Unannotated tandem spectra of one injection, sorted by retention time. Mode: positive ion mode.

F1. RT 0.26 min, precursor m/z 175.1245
60.062=2; 70.070=100; 71.073=3; 72.087=2; 86.996=3; 87.048=3; 98.064=5; 113.074=10; 116.074=13; 130.101=18; 158.094=5; 159.078=3

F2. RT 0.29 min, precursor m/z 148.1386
67.060=3; 68.988=5; 84.049=41; 84.085=100; 85.089=6; 86.997=22; 87.046=3; 96.993=4; 100.027=4; 100.116=7; 105.006=18; 110.011=4; 118.039=3; 123.017=4; 128.021=6; 130.091=3; 146.032=3; 146.121=3; 148.136=39

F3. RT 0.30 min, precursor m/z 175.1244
70.070=100; 84.964=17; 86.997=8; 87.049=4; 98.063=8; 98.978=7; 105.005=6; 116.072=17; 119.020=4; 128.022=6; 128.073=4; 130.099=25; 131.003=4; 131.022=6; 132.020=5; 138.969=6; 158.096=4; 175.124=10

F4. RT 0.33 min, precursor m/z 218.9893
84.964=47; 101.012=56; 113.012=31; 119.022=98; 126.976=25; 129.006=88; 131.006=26; 131.021=36; 137.033=22; 143.023=36; 144.986=33; 147.018=93; 149.016=23; 161.033=32; 162.997=100; 163.998=28; 164.994=28; 172.982=23; 190.990=55; 192.991=22; 200.976=23; 218.987=71

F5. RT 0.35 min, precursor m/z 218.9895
84.085=23; 84.964=36; 101.012=75; 113.012=19; 119.023=87; 126.976=34; 129.007=85; 131.004=32; 131.022=51; 137.032=26; 143.022=34; 144.986=36; 146.986=15; 147.016=94; 159.018=18; 161.033=22; 162.997=100; 163.997=29; 164.994=38; 173.032=20; 190.991=59; 200.973=17

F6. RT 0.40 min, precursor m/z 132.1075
69.076=15; 70.068=6; 84.086=14; 84.963=9; 86.101=100; 86.997=5; 87.105=11; 87.996=5; 102.975=6; 105.009=5; 107.002=5; 132.106=5

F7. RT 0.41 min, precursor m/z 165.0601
77.042=8; 84.964=100; 91.059=18; 95.053=28; 101.013=14; 102.973=17; 103.059=4; 105.048=18; 119.022=11; 119.053=18; 120.984=13; 123.046=15; 136.977=16; 137.033=18; 138.995=17; 146.971=9; 153.046=6; 154.989=29; 156.976=4; 157.005=12

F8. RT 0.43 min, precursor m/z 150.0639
61.018=26; 68.988=21; 74.027=8; 82.018=15; 83.018=7; 84.049=46; 84.084=7; 86.997=77; 87.999=19; 88.994=9; 96.992=24; 100.028=31; 104.057=7; 105.007=100; 106.009=34; 110.011=25; 110.038=10; 123.017=42; 128.022=51; 133.037=13; 135.034=24; 146.033=26

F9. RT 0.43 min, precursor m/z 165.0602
84.086=14; 84.964=100; 86.997=7; 91.057=9; 94.045=7; 95.053=71; 101.013=11; 102.975=28; 105.049=28; 119.022=18; 119.052=17; 120.985=29; 123.048=28; 130.976=7; 136.980=8; 137.032=8; 138.994=13; 139.995=7; 146.974=7; 149.049=10; 154.989=23; 157.003=7

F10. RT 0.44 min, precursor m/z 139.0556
82.045=6; 86.997=4; 92.031=5; 93.048=100; 94.045=7; 95.064=22; 96.071=4; 97.043=4; 105.049=6; 110.038=35; 111.042=4; 119.038=27; 120.040=7; 121.043=70; 122.047=8; 137.049=53; 139.054=16

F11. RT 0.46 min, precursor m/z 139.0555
66.041=4; 68.041=4; 77.041=5; 81.050=4; 82.045=6; 93.049=100; 94.044=9; 95.063=21; 97.046=3; 110.038=30; 111.040=6; 119.038=45; 120.025=4; 120.042=13; 121.043=49; 122.044=3; 137.048=62; 139.053=16

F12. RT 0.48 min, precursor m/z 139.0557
66.039=12; 81.052=5; 82.046=14; 92.031=5; 93.049=100; 94.044=15; 95.065=25; 97.043=6; 103.057=8; 110.038=62; 111.041=7; 119.038=85; 120.041=12; 121.043=62; 137.048=98; 139.052=22

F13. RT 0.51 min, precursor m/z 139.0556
82.048=8; 92.028=6; 93.049=61; 94.045=16; 95.062=8; 103.058=9; 105.051=7; 110.039=48; 111.043=5; 119.039=51; 120.040=8; 121.043=31; 137.049=100; 139.053=9

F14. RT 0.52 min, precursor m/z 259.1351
84.051=8; 84.086=100; 85.088=10; 86.101=26; 110.075=7; 114.059=10; 130.053=14; 130.087=6; 131.022=13; 132.106=10; 134.101=7; 142.051=13; 143.023=7; 147.114=9; 149.033=13; 162.069=6; 168.103=14; 170.084=13; 195.115=49; 213.026=8; 213.125=54; 231.036=7

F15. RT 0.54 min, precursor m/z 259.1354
84.048=9; 84.085=100; 86.101=26; 110.074=11; 113.009=6; 114.059=12; 122.098=7; 129.107=5; 130.053=10; 131.023=13; 132.107=7; 142.053=19; 147.118=7; 149.032=8; 168.105=14; 170.083=15; 175.126=5; 195.116=50; 196.120=5; 213.124=44; 231.035=7; 254.054=6

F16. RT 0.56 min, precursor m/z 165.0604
77.043=31; 84.964=55; 91.058=40; 94.046=14; 95.054=100; 102.975=9; 104.053=14; 105.048=76; 106.051=10; 109.068=7; 114.038=7; 119.053=34; 120.060=8; 120.983=11; 123.047=41; 133.056=13; 134.059=8; 138.993=11; 149.049=12; 157.006=10; 159.035=11; 160.040=8

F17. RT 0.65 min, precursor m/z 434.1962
86.099=9; 127.092=7; 129.105=13; 147.116=10; 150.056=8; 159.064=11; 162.057=13; 169.100=62; 173.130=10; 175.121=7; 183.115=7; 201.072=32; 228.086=6; 235.059=7; 257.202=11; 272.139=9; 289.170=12; 323.163=9; 392.175=23; 416.172=7; 432.254=8; 434.192=100

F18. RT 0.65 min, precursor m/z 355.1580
84.086=5; 86.100=81; 87.105=7; 98.978=7; 102.059=8; 110.076=16; 116.074=6; 131.004=8; 132.105=100; 133.108=10; 150.057=8; 156.080=12; 162.028=8; 162.057=62; 163.062=9; 165.056=9; 172.010=6; 178.055=6; 219.994=14; 223.159=5; 238.003=15; 239.012=5

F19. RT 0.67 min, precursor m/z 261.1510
84.050=15; 84.085=100; 86.102=60; 87.105=9; 110.075=7; 114.059=6; 129.106=6; 130.054=42; 130.090=21; 132.105=17; 142.055=5; 147.079=7; 148.062=7; 162.058=7; 168.104=7; 175.122=5; 182.982=6; 195.117=16; 213.126=12; 215.143=7; 246.089=9; 254.056=6

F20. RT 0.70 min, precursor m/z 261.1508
69.075=14; 84.049=18; 84.085=100; 85.088=6; 86.101=80; 100.024=7; 102.058=8; 110.074=6; 114.060=6; 129.106=10; 130.052=24; 130.089=17; 131.055=7; 147.079=11; 147.115=10; 148.063=10; 162.058=10; 170.083=7; 195.115=20; 213.126=17; 215.141=14; 246.090=13

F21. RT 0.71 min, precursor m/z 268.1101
84.085=4; 110.075=23; 111.079=4; 119.050=4; 136.065=100; 137.049=85; 137.111=22; 138.050=6; 150.058=7; 152.061=13; 162.057=3; 165.052=4; 175.122=4; 196.021=4; 198.015=14; 205.172=5; 221.167=15; 222.173=6; 226.011=3; 238.005=4; 244.021=8; 266.187=11

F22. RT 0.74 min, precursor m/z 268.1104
84.085=9; 110.036=3; 110.075=18; 111.075=3; 116.074=3; 119.040=7; 130.091=4; 136.065=100; 137.049=74; 137.110=15; 138.051=7; 150.059=5; 152.060=9; 162.057=3; 166.100=2; 198.017=16; 205.172=4; 216.028=2; 221.167=21; 222.171=4; 244.025=8; 266.188=10

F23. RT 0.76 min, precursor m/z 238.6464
84.085=25; 86.100=19; 91.057=16; 109.031=9; 119.054=15; 123.047=20; 128.053=10; 129.106=12; 130.090=12; 132.049=13; 134.065=15; 136.079=64; 137.081=7; 146.065=28; 147.116=12; 150.057=100; 151.062=8; 161.051=9; 162.058=31; 165.059=12; 180.033=7; 196.102=7

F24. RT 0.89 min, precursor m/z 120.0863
77.044=43; 91.058=42; 95.054=20; 102.050=5; 103.058=100; 104.061=10; 105.049=80; 106.051=9; 118.069=15; 120.085=21

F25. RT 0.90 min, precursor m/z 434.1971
112.043=11; 127.090=29; 137.049=83; 138.053=10; 147.117=14; 159.062=18; 166.089=13; 169.099=100; 183.114=20; 201.072=72; 235.057=10; 240.175=13; 257.200=17; 289.172=15; 304.117=10; 306.137=15; 323.158=29; 374.168=13; 375.151=12; 392.178=41; 416.179=23; 417.166=15

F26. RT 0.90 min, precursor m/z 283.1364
74.063=6; 84.086=7; 110.038=4; 110.073=3; 119.052=6; 120.084=28; 121.075=4; 123.048=8; 123.095=7; 130.087=4; 134.100=3; 135.032=10; 136.079=21; 147.045=7; 152.059=100; 153.047=7; 162.055=4; 165.057=15; 166.054=3; 177.056=5; 182.081=6; 224.032=3

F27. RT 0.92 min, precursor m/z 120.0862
77.043=44; 78.047=5; 91.058=54; 92.063=6; 93.075=3; 95.052=30; 102.051=11; 103.058=100; 104.060=15; 105.048=79; 106.052=4; 118.068=15; 120.084=14

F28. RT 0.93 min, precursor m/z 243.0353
70.071=4; 116.053=13; 120.084=7; 134.064=22; 144.047=6; 150.059=5; 151.061=7; 162.058=100; 163.061=9; 172.008=10; 185.046=6; 189.013=4; 190.019=12; 199.042=7; 200.004=5; 207.024=4; 208.031=27; 218.013=6; 219.994=4; 226.041=11; 236.026=12; 238.004=7

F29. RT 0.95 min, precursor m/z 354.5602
98.981=5; 110.075=12; 120.085=7; 134.062=12; 136.079=5; 144.049=6; 162.058=100; 163.060=13; 166.089=8; 178.050=5; 185.043=7; 190.036=4; 194.047=7; 199.042=39; 208.046=61; 218.015=7; 219.993=22; 220.997=5; 236.023=6; 238.004=34; 254.035=10; 256.015=11

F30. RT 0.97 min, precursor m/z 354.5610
110.076=8; 120.085=10; 134.063=10; 136.079=6; 162.058=100; 163.061=10; 166.088=6; 185.044=7; 194.051=6; 199.043=31; 201.982=7; 208.047=42; 219.992=26; 221.037=6; 230.040=7; 236.026=14; 238.004=31; 239.011=5; 243.034=5; 254.036=11; 256.015=14; 280.015=7

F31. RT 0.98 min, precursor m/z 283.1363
74.065=14; 84.086=13; 91.059=8; 103.058=17; 110.075=13; 120.084=100; 123.048=12; 123.096=8; 130.090=9; 136.079=35; 137.055=9; 145.032=9; 147.047=10; 152.060=94; 153.041=7; 162.055=14; 165.058=39; 166.090=8; 177.058=14; 182.085=13; 254.033=7; 263.904=7

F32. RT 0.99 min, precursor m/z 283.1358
70.071=7; 74.065=24; 84.086=15; 119.050=7; 120.084=100; 121.087=15; 123.049=14; 123.096=13; 130.089=7; 135.032=9; 136.078=54; 145.030=11; 146.065=15; 147.118=7; 152.060=64; 153.045=11; 162.057=16; 165.058=34; 177.060=15; 182.084=14; 254.034=11; 263.908=11

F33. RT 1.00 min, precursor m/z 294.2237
72.084=5; 84.084=7; 107.053=34; 120.084=11; 130.050=5; 136.079=14; 144.070=3; 149.064=5; 162.059=9; 188.034=5; 196.041=4; 206.120=100; 207.122=8; 208.024=4; 218.018=3; 222.033=5; 224.016=6; 250.023=6; 252.011=10; 268.039=4; 270.022=9; 277.193=9

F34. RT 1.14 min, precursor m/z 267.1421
84.086=17; 93.075=7; 102.057=5; 103.056=11; 106.069=5; 120.084=100; 121.086=12; 123.048=9; 130.089=9; 136.078=9; 137.046=6; 149.067=6; 150.058=7; 152.060=28; 153.044=6; 162.058=5; 166.089=10; 175.118=8; 198.022=7; 234.955=7

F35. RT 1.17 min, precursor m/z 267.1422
70.072=5; 84.085=16; 86.102=8; 91.060=6; 103.058=9; 112.089=4; 116.074=7; 120.050=5; 120.084=100; 121.089=10; 123.047=10; 128.075=6; 130.086=8; 130.102=8; 136.933=6; 150.057=7; 152.060=15; 252.966=6

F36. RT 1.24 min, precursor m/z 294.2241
72.085=7; 84.085=4; 100.078=3; 103.060=2; 107.052=35; 108.055=4; 110.072=2; 112.116=2; 120.084=13; 121.069=3; 130.053=3; 149.064=11; 206.120=100; 207.124=12; 277.191=9; 294.221=2

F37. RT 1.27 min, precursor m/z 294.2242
72.085=8; 84.085=3; 100.080=3; 107.053=33; 108.057=3; 120.084=10; 149.062=10; 203.999=4; 206.120=100; 207.123=7; 222.008=4; 240.023=2; 277.193=7; 278.198=3

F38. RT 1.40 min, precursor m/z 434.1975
112.043=12; 127.090=41; 151.089=9; 159.062=18; 169.100=100; 183.115=11; 201.072=78; 215.086=9; 235.059=15; 240.174=18; 257.199=23; 272.145=23; 289.172=19; 304.116=11; 306.132=17; 323.158=35; 347.158=9; 374.168=14; 392.179=45; 393.182=11; 416.178=22; 417.171=9

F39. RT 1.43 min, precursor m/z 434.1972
127.090=45; 151.090=10; 159.062=16; 169.100=100; 170.102=12; 183.115=12; 201.072=77; 202.075=9; 235.058=14; 240.173=19; 257.200=21; 272.145=19; 289.171=17; 304.116=9; 306.132=20; 323.159=36; 347.158=10; 374.168=21; 392.179=38; 393.182=10; 416.178=21; 417.165=9

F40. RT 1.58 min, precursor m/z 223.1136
84.963=6; 97.969=5; 103.058=21; 107.053=20; 113.969=5; 120.084=100; 121.089=8; 130.067=5; 130.091=6; 134.063=22; 146.063=23; 174.989=8; 175.121=7; 176.987=7; 184.972=6; 185.087=7; 206.118=7

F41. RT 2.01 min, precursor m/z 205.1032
91.058=10; 115.058=20; 116.057=5; 117.062=15; 118.068=100; 119.071=7; 130.069=19; 132.084=29; 140.052=3; 142.068=26; 143.075=40; 144.049=4; 144.083=35; 146.063=100; 147.068=6; 155.063=4; 159.095=20; 160.078=5; 162.057=6; 170.062=15; 174.990=7; 188.073=17

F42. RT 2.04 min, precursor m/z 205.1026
91.058=7; 115.058=16; 116.062=3; 117.072=10; 118.068=93; 119.071=3; 130.069=16; 132.084=28; 142.069=17; 143.076=45; 144.051=3; 144.083=50; 146.063=100; 147.064=5; 155.063=3; 159.094=15; 160.077=4; 162.058=4; 170.062=15; 171.068=3; 174.987=4; 188.073=19

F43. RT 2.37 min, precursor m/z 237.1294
70.070=7; 84.084=11; 107.053=17; 110.073=10; 120.084=100; 121.088=8; 123.061=6; 130.070=5; 130.091=11; 146.064=5; 147.116=7; 149.063=5; 165.069=6; 166.089=9; 168.930=7; 175.119=5; 186.935=8; 198.930=12; 201.926=5; 203.939=8; 234.953=35

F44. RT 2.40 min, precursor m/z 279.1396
70.071=13; 82.070=4; 86.101=6; 91.058=22; 100.080=22; 110.073=11; 116.075=24; 118.089=20; 119.053=18; 120.084=14; 121.031=5; 123.082=14; 130.091=8; 132.085=4; 136.079=100; 137.083=10; 147.117=5; 151.126=4; 158.097=4; 166.088=6; 193.051=4; 235.951=5

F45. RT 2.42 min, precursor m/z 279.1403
70.071=12; 82.071=4; 84.085=8; 86.101=5; 91.058=13; 100.079=18; 110.074=9; 116.074=30; 118.090=14; 119.052=20; 120.085=13; 121.032=4; 123.083=16; 129.105=5; 130.088=5; 136.079=100; 137.083=6; 146.065=4; 156.079=3; 175.123=3; 235.951=4; 236.949=3

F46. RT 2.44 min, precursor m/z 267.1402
70.068=4; 74.065=23; 84.084=8; 86.102=4; 91.058=5; 103.058=5; 107.054=4; 110.074=15; 116.071=4; 119.053=4; 120.084=100; 121.086=5; 130.088=4; 136.078=5; 146.064=5; 156.083=4; 158.096=5; 166.090=20; 175.120=5; 188.059=5; 193.018=4; 211.029=10

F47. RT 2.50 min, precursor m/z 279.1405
70.071=9; 84.085=5; 91.059=18; 92.061=3; 110.073=4; 116.073=25; 119.052=22; 120.058=2; 120.083=9; 123.082=4; 136.079=100; 137.082=6; 166.092=2

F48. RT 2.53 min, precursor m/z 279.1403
70.070=7; 84.085=6; 86.101=4; 91.058=20; 110.075=5; 116.074=28; 118.071=3; 119.053=23; 120.054=2; 120.084=7; 123.082=3; 130.091=6; 136.079=100; 137.083=7; 147.046=2; 147.115=2; 193.053=2; 235.951=3

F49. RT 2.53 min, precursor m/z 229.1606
69.075=14; 70.070=62; 71.075=6; 72.086=20; 84.085=24; 86.101=100; 87.103=5; 91.057=5; 110.075=19; 116.074=99; 117.079=7; 120.085=10; 130.067=5; 130.095=11; 156.081=7; 158.065=4; 159.091=4; 170.061=5; 175.121=18

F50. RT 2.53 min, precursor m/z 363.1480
84.086=4; 86.038=11; 110.075=8; 113.075=5; 116.074=4; 120.085=4; 129.105=3; 130.089=3; 136.077=4; 150.057=4; 176.073=5; 178.138=3; 231.077=3; 232.112=7; 233.098=3; 260.104=29; 261.106=3; 276.099=5; 278.114=34; 279.119=4; 304.093=100; 305.097=17

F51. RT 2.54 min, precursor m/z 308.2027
70.070=6; 84.048=7; 84.086=16; 86.101=18; 110.073=15; 120.084=10; 129.106=9; 130.067=6; 130.089=10; 136.084=7; 137.110=100; 138.114=6; 147.116=8; 156.078=6; 166.091=8; 205.171=6; 220.182=11; 221.166=42; 262.193=17; 264.209=59; 265.210=10; 266.188=42

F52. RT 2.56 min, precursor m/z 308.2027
70.070=7; 84.084=18; 86.100=10; 110.074=6; 120.084=17; 129.105=15; 130.090=11; 136.077=9; 137.110=100; 138.113=9; 147.115=6; 175.121=7; 220.185=16; 221.167=49; 222.199=7; 239.024=9; 257.034=8; 262.193=24; 264.209=59; 265.211=12; 266.188=42; 267.192=7

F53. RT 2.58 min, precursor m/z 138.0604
78.038=36; 79.046=28; 80.052=5; 96.048=26; 106.030=2; 108.048=11; 111.035=3; 124.042=7; 138.058=100

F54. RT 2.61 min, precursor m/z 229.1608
69.075=10; 70.070=42; 72.084=5; 84.087=5; 86.101=66; 87.103=3; 110.075=2; 116.074=100; 117.077=5; 129.104=3; 130.092=3

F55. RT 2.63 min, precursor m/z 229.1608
69.075=4; 70.071=24; 72.086=18; 84.085=7; 86.101=64; 87.104=3; 110.075=3; 116.074=100; 117.077=4; 120.084=3; 123.047=2; 130.089=4; 158.095=2

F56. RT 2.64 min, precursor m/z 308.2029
84.086=8; 86.100=9; 100.080=8; 101.081=4; 110.074=11; 130.089=7; 137.110=100; 138.113=6; 147.117=5; 150.121=4; 205.173=7; 220.182=12; 221.167=41; 222.172=7; 222.199=8; 239.027=5; 262.192=17; 264.209=70; 265.211=11; 266.188=39; 267.192=7; 290.188=4

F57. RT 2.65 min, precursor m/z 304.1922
72.086=11; 74.066=13; 84.085=17; 86.100=37; 100.079=100; 101.076=16; 102.095=9; 110.073=17; 120.085=8; 125.064=11; 129.106=8; 130.090=9; 132.105=28; 136.079=15; 137.110=19; 145.099=59; 146.084=22; 169.136=11; 203.142=10; 221.167=10; 233.153=9; 264.208=12

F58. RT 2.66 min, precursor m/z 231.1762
69.076=5; 70.070=31; 71.073=2; 72.086=72; 73.089=4; 84.086=8; 86.101=78; 87.104=3; 110.076=3; 116.074=100; 117.076=7; 120.084=3; 130.091=3; 132.105=8; 147.116=2; 185.071=2; 187.148=2

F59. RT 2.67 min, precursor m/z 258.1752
70.070=21; 72.086=22; 84.049=56; 84.086=14; 86.100=78; 101.075=12; 110.075=13; 112.091=17; 115.090=8; 116.074=29; 129.070=9; 130.098=13; 138.094=64; 142.102=12; 155.121=34; 158.096=36; 170.065=10; 175.122=74; 182.132=42; 183.115=100; 184.119=9; 200.142=25

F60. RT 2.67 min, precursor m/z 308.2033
84.086=5; 86.101=5; 100.080=3; 110.075=3; 130.090=3; 137.110=70; 138.114=5; 150.118=2; 164.132=2; 205.172=3; 220.184=8; 221.167=28; 222.170=4; 222.198=6; 246.197=3; 262.194=12; 264.209=50; 265.211=4; 266.188=27; 267.191=4; 290.188=3; 308.199=100

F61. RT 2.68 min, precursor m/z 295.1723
69.075=9; 70.071=7; 84.085=17; 86.101=100; 87.105=8; 107.053=13; 110.075=10; 120.085=16; 123.048=14; 129.105=15; 130.090=28; 136.079=53; 137.062=27; 147.047=10; 147.116=25; 158.097=7; 165.057=20; 175.123=8; 182.083=16; 187.110=9; 206.120=12; 236.131=11

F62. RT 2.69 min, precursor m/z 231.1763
69.075=3; 70.070=33; 71.072=2; 72.086=86; 84.085=5; 86.101=71; 87.104=4; 110.076=3; 116.074=100; 117.078=4; 130.090=3; 132.105=6

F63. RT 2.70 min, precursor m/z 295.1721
69.075=7; 70.070=5; 84.085=13; 86.101=100; 87.103=4; 107.053=8; 110.075=5; 116.074=5; 119.051=7; 120.085=18; 123.048=8; 129.106=7; 130.089=13; 136.077=46; 137.061=11; 147.049=7; 147.115=13; 165.058=18; 175.123=4; 182.083=8; 201.126=4; 206.121=10

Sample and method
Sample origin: Mus musculus
Mass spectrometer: impact
Study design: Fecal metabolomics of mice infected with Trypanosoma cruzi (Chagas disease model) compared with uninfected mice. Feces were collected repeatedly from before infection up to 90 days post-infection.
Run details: method: LC-MS C18 positive ESI, maXis Impact; extract: 50% methanol; health: healthy; treatment: uninfected control; latitude and longitude as deposited: 32.84 N, 117.26 W; infection phase: post; time: day 49 post-infection; material: feces
Keywords: Chagas, fecal, Trypanosoma cruzi
MassIVE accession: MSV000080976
